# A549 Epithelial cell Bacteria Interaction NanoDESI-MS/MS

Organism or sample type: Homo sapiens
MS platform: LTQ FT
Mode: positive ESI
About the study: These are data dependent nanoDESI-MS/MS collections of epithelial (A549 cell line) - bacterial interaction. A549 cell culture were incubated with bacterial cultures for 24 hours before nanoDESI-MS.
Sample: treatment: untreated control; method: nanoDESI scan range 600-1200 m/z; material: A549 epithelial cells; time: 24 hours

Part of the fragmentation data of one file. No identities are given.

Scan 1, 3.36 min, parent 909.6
strong (>30%): 886.3 892.6 840.1 649.5 891.7 884.2 893.4 283.0 891.2 890.6 782.5 888.6 863.5 890.0 882.2 885.4 883.5 878.4
medium (5-30%): 625.4 861.2 781.8 873.2

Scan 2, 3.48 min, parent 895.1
strong (>30%): 876.5 835.4 875.4 836.5 877.6 782.5 872.5 874.5 859.1 866.1 878.3 857.8 871.2 853.7
medium (5-30%): 873.8 837.5 808.5 870.3 820.4 862.7 863.6 846.4

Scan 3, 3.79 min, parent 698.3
strong (>30%): 360.2
medium (5-30%): 680.4 681.3 679.7 678.9 682.6 311.3 661.7 674.2
weak (<5%): 655.4 639.4 651.9

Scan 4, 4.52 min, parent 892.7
strong (>30%): 833.5 874.5 873.4 875.4 834.5
medium (5-30%): 819.8 857.3 856.5 824.7 879.0 877.7 803.5 847.3 868.1 876.6 839.8 830.9 861.9 866.8 843.2 861.0 818.0
